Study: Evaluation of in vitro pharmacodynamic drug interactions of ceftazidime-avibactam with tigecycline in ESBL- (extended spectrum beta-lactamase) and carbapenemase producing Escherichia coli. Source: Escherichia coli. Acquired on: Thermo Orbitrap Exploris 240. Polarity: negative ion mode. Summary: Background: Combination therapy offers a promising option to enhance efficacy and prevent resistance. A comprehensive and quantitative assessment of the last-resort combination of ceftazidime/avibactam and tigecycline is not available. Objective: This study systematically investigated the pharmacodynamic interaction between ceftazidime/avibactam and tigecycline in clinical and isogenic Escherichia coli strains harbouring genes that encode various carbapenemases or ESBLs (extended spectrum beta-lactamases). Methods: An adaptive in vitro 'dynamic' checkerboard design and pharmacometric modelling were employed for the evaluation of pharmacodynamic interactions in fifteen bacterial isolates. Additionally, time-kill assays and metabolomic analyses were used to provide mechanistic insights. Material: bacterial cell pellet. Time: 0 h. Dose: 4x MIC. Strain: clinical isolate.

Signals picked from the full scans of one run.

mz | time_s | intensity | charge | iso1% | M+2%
106.0412 | 673 | 1.6e5 | - | - | -
155.0019 | 673 | 5.3e5 | - | - | -
697.1031 | 675 | 1.0e5 | 1 | 23 | -
657.1242 | 675 | 9.0e4 | 1 | 28 | -
410.0621 | 675 | 9.0e4 | 1 | 18 | -
653.1393 | 675 | 8.8e5 | 1 | 23 | 4
89.0245 | 675 | 4.4e5 | - | - | -
307.0746 | 675 | 4.2e5 | - | - | -
272.0889 | 675 | 4.1e5 | 1 | 14 | -
613.1599 | 675 | 3.2e5 | 1 | 21 | -
635.1419 | 675 | 2.6e5 | 1 | 22 | -
675.1210 | 675 | 2.4e5 | 1 | 25 | -
347.0532 | 675 | 2.0e5 | - | - | -
288.0663 | 675 | 1.5e5 | - | - | -
693.1183 | 675 | 1.5e5 | 1 | 23 | -
76.5199 | 675 | 1.1e5 | - | - | -
328.0587 | 676 | 1.2e6 | 1 | 10 | 5
406.0023 | 676 | 8.3e5 | 1 | 15 | 7
344.0328 | 676 | 3.3e5 | - | - | -
332.1466 | 676 | 2.3e5 | 1 | 12 | -
325.9912 | 676 | 1.5e5 | - | - | -
444.0332 | 676 | 1.4e5 | - | - | -
445.9815 | 676 | 1.3e5 | 1 | 27 | -
158.9393 | 676 | 4.7e5 | - | - | -
428.0593 | 676 | 4.1e5 | 1 | 17 | -
179.0383 | 676 | 1.7e5 | - | - | -
187.0250 | 676 | 1.6e5 | - | - | -
345.0405 | 676 | 1.1e5 | - | - | -
256.1305 | 677 | 1.0e5 | - | - | -
309.1094 | 678 | 2.8e5 | 1 | 20 | -
110.9854 | 678 | 1.9e5 | - | - | -
78.9591 | 678 | 1.1e5 | - | - | -
664.1174 | 679 | 2.0e5 | 1 | 22 | -
194.9060 | 680 | 2.0e6 | - | - | -
167.8778 | 680 | 4.6e5 | - | - | -
160.9117 | 680 | 1.7e5 | - | - | -
158.9120 | 680 | 1.4e5 | - | - | -
169.8748 | 680 | 1.2e5 | - | - | -
236.9530 | 680 | 5.5e5 | - | - | -
169.8774 | 680 | 4.3e5 | - | - | -
